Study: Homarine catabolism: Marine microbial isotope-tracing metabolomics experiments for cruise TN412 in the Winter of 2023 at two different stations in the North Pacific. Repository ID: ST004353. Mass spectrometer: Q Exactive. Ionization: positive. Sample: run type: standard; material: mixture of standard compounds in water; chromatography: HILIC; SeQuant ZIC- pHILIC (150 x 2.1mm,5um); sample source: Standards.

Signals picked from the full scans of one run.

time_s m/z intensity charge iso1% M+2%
918 173.082 2.7e4 - - -
919 304.978 3.0e4 - - -
919 450.948 2.5e4 - - -
920 282.970 3.9e4 - - -
920 79.042 2.7e4 - - -
920 127.112 2.6e4 - - -
921 369.135 3.2e4 - - -
921 319.115 2.6e4 - - -
922 94.546 8.5e4 - - -
922 355.119 3.0e4 - - -
922 178.123 2.8e4 - - -
923 94.066 7.7e4 - - -
923 368.115 4.2e4 - - -
924 80.050 1.6e5 - - -
924 167.047 5.6e4 - - -
924 82.066 5.4e4 - - -
925 95.050 1.4e5 - - -
925 273.163 5.6e4 - - -
926 60.058 4.5e4 - - -
927 140.997 5.0e4 - - -
930 74.061 1.6e5 - - -
931 113.110 7.7e4 - - -
933 140.004 2.0e5 - - -
934 94.546 8.3e4 - - -
935 171.138 3.0e4 - - -
935 135.102 3.0e4 - - -
935 234.134 2.5e4 - - -
938 101.028 3.1e4 - - -
939 60.058 4.7e4 - - -
939 77.039 4.7e4 - - -
939 101.071 1.7e5 - - -
939 137.082 9.6e4 - - -
939 102.067 8.1e4 - - -
939 179.093 4.5e4 - - -
939 154.098 3.6e4 - - -
939 129.066 3.1e4 - - -
939 163.098 2.9e4 - - -
939 139.087 2.5e4 - - -
940 244.112 1.9e5 - - -
940 95.050 1.5e5 - - -
940 275.091 3.2e4 - - -
940 184.057 2.8e4 - - -
941 208.967 2.5e4 - - -
942 102.034 9.1e4 - - -
942 196.961 2.6e4 - - -
944 324.077 3.2e4 - - -
944 102.128 3.1e4 - - -
945 112.087 1.9e5 - - -
945 140.004 1.8e5 - - -
945 140.082 1.5e5 - - -
945 102.067 1.2e5 - - -
945 126.066 1.1e5 - - -
945 94.546 1.1e5 - - -
945 137.082 9.5e4 - - -
945 114.067 7.1e4 - - -
945 156.077 6.6e4 - - -
945 151.098 6.3e4 - - -
945 69.045 5.7e4 - - -
945 115.087 4.2e4 - - -
945 245.115 3.2e4 - - -
945 115.051 2.4e4 - - -
945 197.995 2.4e4 - - -
949 112.062 5.6e4 - - -
949 123.007 3.6e4 - - -
949 640.045 2.5e4 - - -
950 60.058 5.5e4 - - -
950 163.033 2.8e4 - - -
952 95.050 1.5e5 - - -
952 136.062 6.8e4 - - -
952 140.997 4.3e4 - - -
953 313.143 3.9e4 - - -
953 221.024 3.8e4 - - -
953 114.559 3.3e4 - - -
953 273.003 2.4e4 - - -
954 131.118 3.4e4 - - -
955 97.077 2.3e5 - - -
955 101.071 2.3e5 - - -
955 140.082 2.1e5 - - -
955 137.082 1.7e5 - - -
955 126.066 1.4e5 - - -
955 102.067 1.3e5 - - -
955 117.066 1.1e5 - - -
955 138.066 1.0e5 - - -
955 99.067 9.6e4 - - -
955 125.082 9.2e4 - - -
955 123.067 9.2e4 - - -
955 136.087 8.6e4 - - -
955 151.098 8.2e4 - - -
955 114.067 7.9e4 - - -
955 166.098 6.9e4 - - -
955 149.082 6.5e4 - - -
955 112.051 6.4e4 - - -
955 87.092 6.3e4 - - -
955 153.077 6.2e4 - - -
955 152.082 5.8e4 - - -
955 127.087 5.8e4 - - -
955 111.092 5.5e4 - - -
955 96.056 5.1e4 - - -
955 116.082 4.9e4 - - -
955 137.071 3.1e4 - - -
955 150.078 3.0e4 - - -
955 144.077 2.8e4 - - -
955 135.067 2.8e4 - - -
955 93.045 2.6e4 - - -
958 113.110 6.5e4 - - -
958 103.087 5.0e4 - - -
958 110.097 3.3e4 - - -
958 111.117 2.8e4 - - -
959 215.089 4.8e4 - - -
962 219.990 2.8e4 - - -
962 241.004 2.6e4 - - -
963 241.019 1.2e5 - - -
963 239.985 7.0e4 - - -
963 199.006 6.9e4 - - -
963 319.115 2.7e4 - - -
964 200.042 5.1e4 - - -
964 140.021 6.9e4 - - -
965 151.035 4.7e4 - - -
966 144.982 1.3e5 - - -
966 113.110 7.2e4 - - -
966 124.038 7.2e4 - - -
966 195.975 6.6e4 - - -
966 124.004 3.5e4 - - -
967 98.995 4.7e4 - - -
969 95.044 1.5e5 - - -
969 84.056 8.9e4 - - -
969 304.248 2.5e4 - - -
970 182.031 2.4e5 - - -
970 180.045 1.4e5 - - -
970 90.092 1.1e5 - - -
970 198.009 6.3e4 - - -
971 199.042 1.9e5 - - -
971 91.030 3.2e4 - - -
971 125.108 3.1e4 - - -
972 138.028 3.4e4 - - -
972 498.951 3.1e4 - - -
974 184.029 3.7e4 - - -
975 253.965 4.9e4 - - -
975 215.089 4.4e4 - - -
975 437.997 3.8e4 - - -
975 259.008 2.4e4 - - -
977 232.984 4.9e4 - - -
977 61.049 2.6e4 - - -
977 126.041 7.9e4 - - -
977 166.071 4.1e4 - - -
978 237.987 1.6e5 - - -
978 95.050 1.4e5 - - -
978 201.039 5.9e4 - - -
978 137.984 3.8e4 - - -
978 328.978 2.8e4 - - -
978 400.244 2.7e4 - - -
979 240.022 1.2e5 1 12 30
979 247.961 3.5e4 - - -
980 143.011 3.6e4 - - -
984 231.983 1.7e5 - - -
984 185.026 3.3e4 - - -
984 165.064 2.7e4 - - -
984 102.055 2.5e4 - - -
985 94.546 1.2e5 - - -
985 111.040 8.4e4 - - -
986 120.973 3.9e4 - - -
986 279.001 2.4e4 - - -
987 60.058 5.2e4 - - -
987 222.113 2.8e4 - - -
987 329.965 2.7e4 - - -
987 415.982 2.5e4 - - -
988 165.051 2.5e4 - - -
990 98.072 2.3e5 - - -
990 165.071 1.3e5 - - -
990 111.067 4.4e4 - - -
990 163.033 3.4e4 - - -
990 124.051 2.8e4 - - -
990 254.999 2.5e4 - - -
993 74.061 1.6e5 - - -
994 239.965 3.0e4 - - -
994 141.091 2.4e4 - - -
995 95.050 1.8e5 - - -
996 77.039 6.2e4 - - -
996 215.089 5.7e4 - - -
996 140.997 5.2e4 - - -
996 112.051 4.0e4 - - -
996 101.028 2.8e4 - - -
996 253.953 2.6e4 - - -
996 127.087 2.5e4 - - -
999 98.978 2.5e4 - - -
999 116.017 2.5e4 - - -
1000 95.050 1.8e5 - - -
1001 94.547 7.6e4 - - -
1001 101.028 4.3e4 - - -
1001 308.991 3.1e4 - - -
1002 396.970 4.4e4 - - -
1002 93.041 2.5e4 - - -
1002 94.546 1.1e5 - - -
1002 144.138 9.0e4 - - -
1002 191.164 7.6e4 - - -
1002 414.981 5.4e4 - - -
1003 60.065 1.7e5 - - -
1004 136.022 7.5e4 - - -
1004 217.107 5.2e4 - - -
1004 282.030 4.7e4 - - -
1004 155.107 2.7e4 - - -
1004 89.060 2.5e4 - - -
1004 542.941 2.5e4 - - -
1005 95.050 2.0e5 - - -
1005 233.150 9.4e4 - - -
1005 164.137 2.5e4 - - -
1006 190.157 1.4e5 - - -
1006 113.110 7.4e4 - - -
1006 77.039 6.4e4 - - -
1007 60.045 2.0e5 - - -
1008 179.997 4.2e4 - - -
1008 131.090 3.8e4 - - -
1008 213.973 2.9e4 - - -
1008 80.980 2.7e4 - - -
1008 267.977 2.5e4 - - -
1008 229.950 2.4e4 - - -
1009 238.988 6.2e4 - - -
1009 223.987 5.5e4 - - -
1009 123.117 2.5e4 - - -
1009 149.060 2.5e4 - - -
1010 95.050 1.8e5 - - -
1010 257.267 3.7e4 - - -
1011 140.004 2.3e5 - - -
1011 90.526 6.0e4 - - -
1012 130.933 6.4e4 - - -
1012 141.091 2.5e4 - - -
1013 319.115 3.0e4 - - -
1013 197.995 2.5e4 - - -
1014 150.027 3.0e4 - - -
1015 95.050 2.0e5 - - -
1015 123.117 2.7e4 - - -
1017 112.051 3.0e4 - - -
1018 97.065 2.5e4 - - -
1022 95.050 1.8e5 - - -
1022 77.039 6.0e4 - - -
1022 89.035 2.6e4 - - -
1023 105.070 2.4e4 - - -
1024 84.045 2.6e4 - - -
1024 69.045 2.5e4 - - -
1025 171.102 2.5e4 - - -
1026 95.050 1.7e5 - - -
1026 143.030 9.3e4 - - -
1026 115.076 2.4e4 - - -
1027 102.022 1.9e5 - - -
1028 181.122 2.5e4 - - -
1030 83.039 4.9e4 - - -
1030 392.288 3.4e4 - - -
1030 352.981 2.8e4 - - -
1033 94.546 1.1e5 - - -
1033 166.098 3.5e4 - - -
1033 502.915 2.8e4 - - -
1033 220.920 2.6e4 - - -
1033 129.066 2.5e4 - - -
1034 140.004 2.4e5 - - -
1034 77.039 6.1e4 - - -
1036 94.547 7.4e4 - - -
1036 91.030 2.8e4 - - -
1037 99.067 2.6e4 - - -
1038 165.114 2.5e4 - - -
1039 134.071 2.5e4 - - -
1039 127.076 2.7e4 - - -
1040 98.061 2.5e4 - - -
1041 95.050 1.8e5 - - -
1041 304.248 2.5e4 - - -
1041 279.001 2.4e4 - - -
1042 184.057 2.5e4 - - -
1043 77.039 5.5e4 - - -
1044 83.061 2.5e5 - - -
1044 215.164 3.2e4 - - -
1045 142.002 6.8e4 - - -
1049 101.028 3.6e4 - - -
1050 91.055 8.9e4 - - -
1054 112.051 3.3e4 - - -
1055 94.546 8.4e4 - - -
1056 69.045 3.4e4 - - -
1056 122.097 2.5e4 - - -
1056 334.090 2.5e4 - - -
1058 124.051 2.5e4 - - -
1059 95.050 1.8e5 - - -
1061 142.002 5.1e4 - - -
1062 115.964 2.5e4 - - -
1065 77.039 5.7e4 - - -
1066 327.001 2.4e4 - - -
1068 91.030 2.4e4 - - -
1069 60.058 4.5e4 - - -
1070 90.526 6.4e4 - - -
1070 101.028 3.2e4 - - -
1072 140.004 2.5e5 - - -
1072 196.961 3.3e4 - - -
1072 178.986 2.7e4 - - -
1072 118.986 2.4e4 - - -
1073 222.113 2.6e4 - - -
1074 206.934 2.9e4 - - -
1074 156.991 2.6e4 - - -
1075 136.022 7.4e4 - - -
1075 498.951 3.6e4 - - -
1075 415.982 2.8e4 - - -
1075 234.186 2.7e4 - - -
1076 226.180 2.7e4 - - -
1077 94.546 8.6e4 - - -
1077 112.051 4.0e4 - - -
1078 95.050 2.2e5 - - -
1078 83.018 4.3e4 - - -
1079 60.058 5.2e4 - - -
1080 102.128 2.8e4 - - -
1081 139.988 2.8e4 - - -
1081 124.051 2.6e4 - - -
1082 94.546 1.2e5 - - -
1083 93.070 5.4e4 - - -
1083 542.941 2.9e4 - - -
1084 140.004 2.4e5 - - -
1084 217.006 3.8e4 - - -
1084 101.028 3.3e4 - - -
1085 104.908 2.5e4 - - -
1086 77.039 6.2e4 - - -
1087 102.022 2.0e5 - - -
1088 60.058 4.5e4 - - -
1089 304.248 2.9e4 - - -
1090 172.946 2.7e4 - - -
1090 124.051 2.6e4 - - -
1090 149.060 2.4e4 - - -
1090 178.123 2.8e4 - - -
1091 112.087 2.0e5 - - -
1091 97.077 1.8e5 - - -
1091 87.092 1.3e5 - - -
1091 140.082 1.1e5 - - -
1091 103.087 9.2e4 - - -
1091 111.092 9.0e4 - - -
1091 137.082 8.5e4 - - -
1091 102.067 8.4e4 - - -
1091 69.045 8.0e4 - - -
1091 126.066 6.8e4 - - -
1091 127.087 6.0e4 - - -
1091 115.087 5.4e4 - - -
1091 151.098 5.1e4 - - -
1091 123.067 5.0e4 - - -
1091 136.087 4.6e4 - - -
1091 117.103 3.7e4 - - -
1091 236.953 3.6e4 - - -
1091 142.098 3.5e4 - - -
1091 99.067 3.4e4 - - -
1091 165.114 3.2e4 - - -
1091 150.078 2.9e4 - - -
1091 129.066 2.8e4 - - -
1091 132.102 2.4e4 - - -
1094 233.981 4.9e4 - - -
1094 60.058 4.8e4 - - -
1094 79.019 2.7e4 - - -
1094 71.030 2.4e4 - - -
1095 102.055 2.6e4 - - -
1098 102.022 2.1e5 - - -
1100 77.039 6.0e4 - - -
1101 206.934 2.9e4 - - -
1103 112.062 5.7e4 - - -
1103 112.051 4.6e4 - - -
1103 124.051 3.0e4 - - -
1103 74.061 2.1e5 - - -
1104 134.071 2.6e4 - - -
1106 253.953 2.8e4 - - -
1107 216.096 5.5e4 - - -
1107 503.912 2.6e4 - - -
1107 192.990 2.4e4 - - -
1108 437.997 3.4e4 - - -
1108 416.979 2.8e4 - - -
1108 336.326 2.5e4 - - -
1109 97.065 2.4e4 - - -
1110 93.022 1.1e5 - - -
1110 77.039 5.9e4 - - -
1112 85.077 1.7e5 - - -
1113 140.004 2.3e5 - - -
1113 95.050 2.2e5 - - -
1113 130.061 2.6e4 - - -
1114 343.296 2.6e4 - - -
1115 94.546 9.4e4 - - -
1115 67.055 2.5e4 - - -
1116 122.072 1.1e5 - - -
1116 498.917 2.4e4 - - -
1116 101.028 3.6e4 - - -
1122 85.040 3.0e4 - - -
1123 95.050 2.1e5 - - -
1123 153.077 2.8e4 - - -
1125 155.107 2.5e4 - - -
1127 140.004 2.4e5 - - -
1127 99.532 6.1e4 - - -
1128 167.068 3.4e4 - - -
1129 83.536 7.2e4 - - -
1129 329.965 2.8e4 - - -
1129 126.092 2.6e4 - - -
1130 94.546 9.7e4 - - -
1131 95.044 1.3e5 - - -
1131 102.034 8.7e4 - - -
1131 188.924 4.7e4 - - -
1131 290.269 2.7e4 - - -
1133 135.067 2.7e4 - - -
1134 112.062 9.8e4 - - -
1135 70.066 5.7e4 - - -
1136 100.076 1.4e5 - - -
1136 108.045 2.7e4 - - -
1136 85.051 2.5e4 - - -
1137 95.050 2.2e5 - - -
